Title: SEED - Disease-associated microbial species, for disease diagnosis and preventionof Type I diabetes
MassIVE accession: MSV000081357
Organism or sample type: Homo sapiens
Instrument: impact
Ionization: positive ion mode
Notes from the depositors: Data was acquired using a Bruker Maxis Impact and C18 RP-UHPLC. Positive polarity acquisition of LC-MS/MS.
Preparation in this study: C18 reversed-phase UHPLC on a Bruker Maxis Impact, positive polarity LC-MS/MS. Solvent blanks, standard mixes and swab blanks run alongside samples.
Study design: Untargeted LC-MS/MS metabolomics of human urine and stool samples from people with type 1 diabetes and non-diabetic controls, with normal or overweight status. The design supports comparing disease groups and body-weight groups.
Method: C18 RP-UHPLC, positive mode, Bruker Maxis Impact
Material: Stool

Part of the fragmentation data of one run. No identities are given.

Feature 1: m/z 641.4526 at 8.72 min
mz,intensity
89.0613,58
117.0927,39
137.1417,42
177.1168,40
189.1167,38
305.1631,297
306.1683,49
317.1787,299
337.1043,37
365.3553,78
485.3539,40
638.4226,101
638.4678,128
638.5174,129
638.6213,52
638.9223,38
639.4711,365
641.4482,999

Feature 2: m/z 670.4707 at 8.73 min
mz,intensity
117.0930,55
149.0621,50
175.1362,55
186.1298,25
233.1787,18
255.1593,11
313.2060,12
331.2160,14
355.2872,16
389.2570,22
401.2379,18
447.3062,16
505.3439,13
667.4708,98
667.5240,176
668.4717,61
668.5284,88
670.4703,999

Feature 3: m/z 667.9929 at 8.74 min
mz,intensity
117.0927,555
157.1274,148
175.1368,462
233.1820,207
255.1617,171
309.2875,163
331.2145,143
332.2141,115
337.1089,118
389.2613,249
447.3039,295
505.3420,262
563.3836,219
621.4305,156
664.4894,269
665.4440,999
665.6511,119
666.4472,524

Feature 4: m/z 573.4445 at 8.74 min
mz,intensity
95.0523,14
95.0853,20
149.0606,14
151.1161,13
261.1114,35
337.1102,55
338.1087,15
365.1403,23
443.3528,15
459.3180,15
570.4059,26
570.4498,35
571.4241,102
573.4453,999

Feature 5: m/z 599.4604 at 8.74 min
mz,intensity
89.0607,30
101.0609,30
109.1039,24
133.0914,35
145.1017,20
155.0863,20
261.1364,174
262.1429,31
337.1088,27
365.1457,21
425.3447,20
441.3263,23
443.3353,22
596.4111,83
597.3122,20
597.4443,372
597.9147,22
599.4619,999

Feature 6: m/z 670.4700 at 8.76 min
mz,intensity
99.0808,9
117.0929,49
149.0626,21
157.1065,15
175.1367,30
186.1281,15
233.1796,18
313.2062,15
331.2166,13
389.2578,24
429.2873,10
447.3022,26
505.3459,26
563.3873,18
621.4330,23
667.5234,63
668.5251,40
670.4707,999

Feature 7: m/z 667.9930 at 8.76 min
mz,intensity
117.0933,896
157.1065,433
175.1362,799
186.1270,504
233.1788,598
313.2036,352
331.2161,212
389.2576,514
390.2597,196
447.3019,543
448.3043,199
505.3466,450
524.5095,204
563.3840,543
621.4335,383
664.4805,278
665.4490,999
666.4502,512

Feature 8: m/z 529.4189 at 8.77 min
mz,intensity
475.3206,14
491.3157,17
526.3956,14
527.3458,28
527.4075,56
529.4182,999

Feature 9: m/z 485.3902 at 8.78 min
mz,intensity
181.0879,10
443.2894,11
471.3601,13
482.3423,12
483.3560,54
485.3918,999

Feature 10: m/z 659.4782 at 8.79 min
mz,intensity
108.0879,51
115.0768,52
117.0930,142
157.1257,81
175.1351,167
233.1798,86
305.1628,362
306.1684,58
313.2082,61
371.2459,56
389.2567,130
447.3047,152
505.3463,88
563.3847,100
621.4246,59
656.4541,150
656.4891,145
657.5031,999

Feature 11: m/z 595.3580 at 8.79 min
mz,intensity
133.0898,41
177.1176,26
199.1370,71
261.1361,103
262.1398,29
279.2370,34
337.1085,50
365.3509,28
441.3258,38
483.2325,31
537.2812,109
539.2943,84
591.3992,36
592.3273,32
592.4051,458
593.3422,610
593.4087,304
595.3586,999

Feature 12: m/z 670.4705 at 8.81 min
mz,intensity
117.0933,31
157.1053,10
175.1364,26
186.1282,12
233.1806,16
313.2053,10
331.2173,13
389.2566,28
407.2121,24
447.3008,40
505.3456,25
563.3876,25
621.4331,20
667.4708,16
667.5223,25
668.4803,11
668.5225,14
670.4707,999

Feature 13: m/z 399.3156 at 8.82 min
mz,intensity
397.3367,263
399.3167,999

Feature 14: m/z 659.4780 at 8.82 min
mz,intensity
117.0921,197
157.1234,61
175.1358,104
305.1631,312
306.1662,59
313.2043,77
317.1776,43
331.2160,111
333.1742,52
389.2615,96
447.3033,145
505.3503,110
563.3888,85
621.4235,55
656.4788,116
657.3247,45
657.5047,999
659.4684,314

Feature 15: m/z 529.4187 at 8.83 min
mz,intensity
173.0794,20
233.1201,30
245.1424,19
463.3296,27
510.4018,24
526.4278,39
527.3904,96
529.4181,999

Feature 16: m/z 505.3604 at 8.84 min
mz,intensity
119.0865,8
199.1396,10
223.1367,10
249.1148,31
267.1657,10
437.3472,7
460.3318,7
461.3434,67
462.3407,12
463.3306,61
464.3279,21
502.3706,14
503.3459,175
503.8564,7
505.3596,999

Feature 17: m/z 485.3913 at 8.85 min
mz,intensity
133.1023,24
149.0982,21
167.1100,27
209.1185,23
210.1271,23
437.3494,61
447.3296,48
482.4041,46
483.3552,94
485.3905,999

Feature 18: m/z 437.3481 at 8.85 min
mz,intensity
89.0592,6
95.0875,9
107.0874,9
137.1347,5
173.1359,12
199.1520,7
215.1446,7
285.2243,6
419.3372,20
420.3476,8
434.3178,6
435.2803,12
435.3319,6
435.3933,5
437.3499,999

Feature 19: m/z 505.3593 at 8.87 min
mz,intensity
249.1134,25
437.3383,7
460.3284,10
461.3397,47
462.3427,12
463.3239,14
463.3695,15
464.3360,10
481.3734,8
502.3734,11
502.8551,17
503.3433,137
505.3592,999

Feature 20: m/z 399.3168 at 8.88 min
mz,intensity
397.3373,252
399.3157,999

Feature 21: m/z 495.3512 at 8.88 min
mz,intensity
90.9762,26
149.0650,40
167.1101,41
173.1572,34
209.1210,64
226.9582,45
459.3302,625
460.3371,29
474.3678,29
492.4694,62
493.3013,29
493.3583,153
495.3516,999

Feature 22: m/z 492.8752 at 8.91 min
mz,intensity
105.0705,191
240.9210,736
330.8971,193
365.1506,188
387.2731,215
489.3647,309
490.3676,924
491.3486,726
491.3728,999

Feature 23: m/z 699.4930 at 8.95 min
mz,intensity
117.0922,42
157.1052,16
175.1364,38
186.1268,19
233.1786,14
311.2992,13
313.2014,16
331.2162,13
349.1884,23
389.2577,22
401.2362,27
447.3000,32
505.3486,32
563.3854,28
621.4286,25
679.4707,19
697.4792,38
699.4927,999

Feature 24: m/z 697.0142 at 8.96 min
mz,intensity
117.0924,999
157.1072,371
175.1368,859
186.1259,337
233.1787,577
291.2198,306
311.2987,459
313.2044,298
331.2191,341
389.2587,760
447.3014,604
505.3458,712
563.3849,539
621.4288,549
679.4709,425
693.4724,558
694.4821,425
695.4764,664

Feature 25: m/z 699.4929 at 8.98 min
mz,intensity
117.0924,40
157.1064,21
175.1361,40
186.1273,17
233.1780,15
313.2025,13
331.2148,14
349.1903,16
389.2576,38
447.3019,36
448.3036,13
505.3456,35
563.3884,30
621.4313,25
679.4727,26
696.4714,14
697.4792,24
699.4919,999

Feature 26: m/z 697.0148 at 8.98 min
mz,intensity
117.0932,999
157.1060,296
175.1357,827
186.1265,320
233.1784,430
313.2043,336
331.2158,221
389.2595,614
401.2348,263
447.3026,546
448.3040,208
505.3467,662
563.3878,523
621.4310,420
679.4745,438
693.4672,820
694.4759,598
695.4840,502

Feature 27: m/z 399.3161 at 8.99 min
mz,intensity
145.1022,23
159.1199,37
399.3158,999

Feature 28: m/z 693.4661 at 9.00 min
mz,intensity
117.0938,224
157.1069,64
175.1361,202
186.1261,67
233.1792,94
313.2048,72
331.2145,63
389.2579,143
437.2238,84
447.2998,198
505.3513,226
506.3582,81
563.3842,102
621.4299,115
679.4734,71
690.4758,107
691.4790,258
693.4684,999

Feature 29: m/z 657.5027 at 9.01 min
mz,intensity
109.1025,19
133.0892,24
233.0840,24
305.1623,149
311.3020,29
317.1783,26
339.1169,22
389.2437,17
620.4279,26
620.9297,27
633.4345,20
653.9482,45
654.4588,97
654.5695,21
654.9509,21
655.4482,692
655.9474,475
657.5043,999

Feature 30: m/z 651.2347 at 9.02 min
mz,intensity
337.1110,999
338.1139,182
339.1197,23
648.4415,39
649.4488,175

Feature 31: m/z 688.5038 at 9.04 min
mz,intensity
117.0927,851
175.1364,767
227.1326,601
233.1806,439
313.2021,386
389.2587,993
397.2256,521
415.2429,487
447.2996,878
483.3783,424
505.3466,815
563.3865,489
621.4349,454
679.4706,455
685.5029,999
686.4819,593
686.9664,455
688.5131,710

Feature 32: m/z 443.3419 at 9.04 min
mz,intensity
179.0716,40
259.0399,59
331.2731,31
333.1131,29
345.2878,43
389.1769,46
440.3527,29
440.3840,50
440.5211,52
441.3445,90
441.3783,186
443.3426,999

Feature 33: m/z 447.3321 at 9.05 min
mz,intensity
109.1005,13
135.1201,16
179.0731,17
315.0996,17
343.1773,13
371.1569,13
389.1781,28
444.3449,86
445.2430,43
445.3216,23
445.3432,26
447.3311,999

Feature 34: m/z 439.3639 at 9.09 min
mz,intensity
95.0862,63
109.1034,54
121.1056,53
123.1191,55
133.1015,66
135.1194,60
137.1328,65
147.1194,69
149.1003,66
191.1815,42
233.1581,49
233.1981,49
261.2263,54
287.2394,97
301.2211,46
437.2416,48
437.3510,67
439.3640,999

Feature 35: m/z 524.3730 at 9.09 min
mz,intensity
115.1130,15
173.0807,21
173.1561,23
184.8896,17
311.2325,15
311.2981,12
389.2513,12
521.3943,56
521.4481,13
522.3688,23
522.4546,13
522.6093,36
524.3726,999

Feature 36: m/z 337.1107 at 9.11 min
mz,intensity
135.0058,38
298.3141,39
335.1889,105
335.3141,24
337.1097,999

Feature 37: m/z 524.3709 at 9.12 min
mz,intensity
135.1206,15
173.0815,28
173.1553,21
337.1107,11
455.2631,15
481.3757,14
521.3915,102
521.4979,20
522.3053,12
522.3941,66
522.5002,20
522.6070,46
524.3715,999

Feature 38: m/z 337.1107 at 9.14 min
mz,intensity
267.1634,29
335.1938,97
337.1117,999

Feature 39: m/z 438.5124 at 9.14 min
mz,intensity
95.0884,24
107.0861,18
123.1199,20
137.1355,22
173.1293,17
436.4025,17
438.5124,999

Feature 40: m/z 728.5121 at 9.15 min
mz,intensity
117.0927,35
175.1370,28
186.1287,19
233.1790,17
313.2050,16
389.2581,28
447.3025,40
505.3467,34
563.3870,38
621.4280,29
679.4736,18
724.9854,35
725.5103,275
725.8463,306
726.1801,193
726.5192,108
726.8470,31
728.5135,999

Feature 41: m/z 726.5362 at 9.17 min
mz,intensity
117.0919,754
175.1353,612
233.1788,404
331.2154,269
371.2477,318
389.2560,893
447.2999,763
505.3431,677
563.3857,636
593.3359,371
621.3361,360
621.4308,600
679.4730,486
723.4074,781
723.5063,341
724.4052,434
724.4804,999
724.9827,852

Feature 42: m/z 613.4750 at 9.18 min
mz,intensity
95.0825,25
123.1159,24
133.0887,25
135.0040,25
153.0969,32
227.1337,26
261.1337,190
319.2301,25
333.1735,35
357.2092,37
361.2050,26
609.9039,27
610.3886,26
610.4410,61
610.4927,48
610.7498,25
611.4601,108
613.4755,999

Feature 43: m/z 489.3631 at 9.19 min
mz,intensity
233.1186,999
234.1219,101
235.1334,92
240.9204,39
251.1294,31
487.3687,347
489.3596,297

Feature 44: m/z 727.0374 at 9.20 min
mz,intensity
117.0925,249
157.1058,108
175.1355,184
186.1279,142
233.1785,117
313.2051,116
331.2148,111
389.2581,280
447.2996,321
505.3432,287
563.3868,253
621.4279,199
679.4716,229
723.4042,131
724.4114,105
724.4872,153
724.9861,111
725.5118,999

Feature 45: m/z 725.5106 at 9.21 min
mz,intensity
117.0925,381
157.1060,197
157.1239,145
175.1358,416
186.1277,195
215.1495,143
233.1788,232
313.2021,170
331.2149,124
389.2570,451
447.2997,429
505.3437,413
563.3856,308
621.4288,274
679.4733,222
723.4064,350
723.5161,211
725.5133,999

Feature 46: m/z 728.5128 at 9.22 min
mz,intensity
117.0924,27
157.1062,13
175.1353,21
186.1266,19
313.2033,11
331.2143,12
389.2582,34
447.3001,36
505.3441,30
563.3856,25
621.4288,21
679.4729,18
725.5124,102
725.8468,102
726.1796,75
726.5150,39
726.8492,16
728.5123,999

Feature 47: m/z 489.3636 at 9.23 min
mz,intensity
90.9762,21
135.1193,21
158.9665,37
233.1183,999
234.1237,162
235.1349,100
240.9185,36
251.1277,47
305.1299,34
361.2005,112
362.2044,23
417.2641,50
473.3237,21
487.2782,31
487.3697,605
487.8570,34
489.3607,341

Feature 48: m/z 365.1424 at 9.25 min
mz,intensity
90.9778,269
105.0362,37
158.9662,142
184.8940,54
226.9513,85
243.1055,68
363.2204,45
363.3800,52
365.1422,999

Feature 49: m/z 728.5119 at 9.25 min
mz,intensity
117.0930,25
157.1070,16
175.1360,20
186.1277,20
313.2032,14
389.2589,26
447.3006,30
505.3436,31
563.3851,24
621.4329,21
622.4377,10
679.4747,16
725.5118,122
725.8466,136
726.1801,97
726.5151,45
726.8478,16
728.5125,999

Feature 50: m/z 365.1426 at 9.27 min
mz,intensity
90.9774,253
105.0362,36
158.9657,79
226.9546,76
243.1033,77
363.2165,33
363.3833,44
365.1436,999

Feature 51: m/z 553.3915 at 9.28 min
mz,intensity
109.1020,8
115.1148,11
151.1127,11
158.9683,12
173.1577,15
277.2189,13
489.3643,9
550.3854,30
550.5059,10
550.6376,22
551.3399,30
551.4022,31
551.6431,17
553.3936,999

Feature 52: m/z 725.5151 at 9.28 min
mz,intensity
117.0926,201
157.1067,118
175.1354,158
186.1279,104
389.2579,227
409.2736,105
438.2969,118
447.3013,237
467.3206,110
496.3415,112
505.3457,205
563.3858,173
621.4287,157
667.3433,123
679.4702,154
723.4054,587
723.5170,220
725.5145,999

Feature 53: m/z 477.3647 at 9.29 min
mz,intensity
135.0051,106
205.0876,34
305.1359,39
306.1396,66
361.1944,45
362.2045,179
418.2733,42
475.3289,86
477.3619,999

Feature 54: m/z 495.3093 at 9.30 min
mz,intensity
90.9781,19
158.9672,43
209.1215,8
226.9546,33
235.1328,17
270.3230,13
306.1436,7
322.8727,9
363.2071,13
419.2719,8
492.3807,27
492.4650,28
493.3459,8
493.3850,23
493.4706,13
495.3089,999

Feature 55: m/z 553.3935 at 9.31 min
mz,intensity
90.9760,7
115.1134,6
117.0910,7
173.1578,26
184.8894,6
216.9255,8
217.0883,6
240.9237,6
277.2217,12
337.1133,7
371.2505,10
550.3738,11
550.6439,24
551.3644,30
551.4009,21
551.5410,7
551.6372,12
553.3940,999

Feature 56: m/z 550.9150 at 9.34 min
mz,intensity
123.0432,320
173.1559,799
185.1422,217
240.9231,398
337.1091,405
338.1137,501
533.5008,249
547.3616,217
547.4042,247
548.4005,999
548.8692,391
549.3932,789

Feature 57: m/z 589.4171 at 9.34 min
mz,intensity
207.1400,15
233.1178,17
331.1591,66
333.1720,150
334.1755,31
336.1917,14
405.3594,20
424.1180,15
553.3950,56
553.8875,29
554.3979,24
586.4177,33
586.4717,38
586.5458,14
586.9068,12
587.4058,159
587.5541,24
589.4177,999

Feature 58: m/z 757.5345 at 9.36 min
mz,intensity
117.0919,27
157.1071,15
157.1216,12
175.1358,24
186.1268,23
233.1784,12
389.2570,27
447.3020,31
448.3060,12
505.3451,33
563.3880,22
621.4297,24
679.4744,18
737.5125,12
754.5099,15
754.5552,14
755.5776,47
757.5345,999

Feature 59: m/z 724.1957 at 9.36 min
mz,intensity
175.1341,530
195.1400,557
380.2507,561
389.2622,835
409.2745,902
438.2972,695
447.3007,999
467.3162,637
496.3383,733
505.3432,672
554.3813,525
563.3849,632
621.3409,511
621.4294,637
667.3458,541
679.4692,788
721.5070,729
722.5074,543

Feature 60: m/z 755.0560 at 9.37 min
mz,intensity
117.0927,954
157.1058,295
175.1357,650
186.1277,490
233.1798,418
389.2580,563
390.2611,260
447.3005,999
448.3035,288
457.3214,286
505.3439,854
563.3850,647
564.3906,272
621.4274,469
622.4395,281
679.4743,523
737.5172,321
751.5340,466

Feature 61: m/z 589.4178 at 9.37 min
mz,intensity
223.0987,14
283.2593,13
307.1938,31
331.1579,51
332.1632,13
333.1734,118
334.1758,20
377.3163,12
553.3915,20
553.8976,12
559.0375,12
586.3839,25
586.4230,35
586.4855,31
586.9194,15
587.4038,141
587.5477,36
589.4183,999

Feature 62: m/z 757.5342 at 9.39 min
mz,intensity
117.0925,25
157.1059,12
175.1357,19
186.1269,18
233.1776,10
313.2049,10
331.2136,10
389.2583,29
447.3013,30
505.3448,29
506.3478,10
563.3853,28
564.3891,9
621.4311,23
679.4709,18
737.5152,12
755.5777,24
757.5342,999

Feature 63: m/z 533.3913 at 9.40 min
mz,intensity
219.1009,8
249.1144,20
250.1166,5
530.3533,6
530.3943,9
531.3966,153
533.3907,999

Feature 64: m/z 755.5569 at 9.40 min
mz,intensity
117.0925,894
157.1062,392
157.1232,280
175.1360,817
186.1273,441
233.1793,403
313.2039,277
331.2139,330
389.2575,869
447.3008,896
505.3443,999
506.3463,262
563.3840,818
621.4290,797
622.4319,251
679.4746,699
737.5139,450
753.5618,479

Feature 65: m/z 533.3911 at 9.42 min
mz,intensity
135.0078,5
219.1026,6
249.1131,17
530.3873,13
530.5043,6
531.3106,6
531.3964,155
533.3916,999

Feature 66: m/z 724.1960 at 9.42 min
mz,intensity
117.0923,654
175.1348,511
195.1397,719
380.2538,705
389.2588,720
409.2741,803
438.2963,658
438.8012,464
447.3004,930
467.3170,999
505.3435,681
563.3846,701
621.4316,545
679.4709,803
720.4962,471
720.9988,474
721.5056,895
722.5061,474

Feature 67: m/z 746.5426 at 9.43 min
mz,intensity
115.0768,235
117.0925,656
175.1357,527
233.1777,283
331.2156,311
389.2568,521
447.2998,620
505.3440,532
563.3846,394
621.4265,339
679.4697,237
725.5115,999
725.8502,831
726.1836,489
726.5142,225
737.5181,291
743.5335,303
744.5556,274

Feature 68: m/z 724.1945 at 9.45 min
mz,intensity
175.1359,360
389.2605,307
409.2724,412
438.2961,476
438.7989,268
447.2996,479
467.3188,481
467.8199,271
496.3402,370
505.3459,437
525.3635,345
563.3865,308
621.4306,347
679.4744,362
720.5072,328
720.9976,484
721.5001,999
722.5049,446

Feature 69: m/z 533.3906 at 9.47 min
mz,intensity
135.0054,9
211.1750,6
249.1131,8
275.1308,21
275.1689,7
531.3947,145
533.3911,999

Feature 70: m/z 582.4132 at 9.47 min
mz,intensity
99.0452,8
115.1129,17
173.1559,18
226.9539,12
231.1999,8
240.9284,8
265.1432,7
267.1606,24
293.1806,12
308.9109,9
337.1109,13
377.3058,9
579.3576,12
579.4296,41
579.9107,10
580.3552,12
580.4221,54
582.4149,999

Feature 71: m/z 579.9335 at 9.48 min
mz,intensity
115.1132,93
117.0936,94
173.1543,228
211.1725,142
231.1973,123
233.1815,91
267.1623,180
337.0948,78
337.1178,94
348.9048,72
429.2941,82
445.3155,91
543.4053,84
576.3842,79
576.4271,257
577.3341,79
577.4211,999
578.4194,539

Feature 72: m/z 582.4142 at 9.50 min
mz,intensity
115.1140,10
117.0924,6
173.1555,19
267.1607,9
330.8922,8
505.3483,6
579.4374,28
580.4087,28
582.4156,999

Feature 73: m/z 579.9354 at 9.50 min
mz,intensity
115.0713,57
115.1129,134
173.1562,325
174.1553,70
211.1706,84
231.1963,79
240.9164,69
265.1492,78
267.1599,179
307.1934,67
312.8740,81
313.1912,60
337.1122,139
369.2769,59
576.4253,181
577.3466,57
577.4171,999
577.5044,78

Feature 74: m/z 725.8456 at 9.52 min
mz,intensity
117.0932,31
157.1054,30
380.2533,49
389.2576,40
409.2759,48
438.2975,62
447.2997,51
467.3201,73
467.8199,34
496.3389,56
496.8421,35
505.3435,46
525.3578,48
525.8635,35
563.3892,36
621.4304,36
679.4742,52
725.8461,999
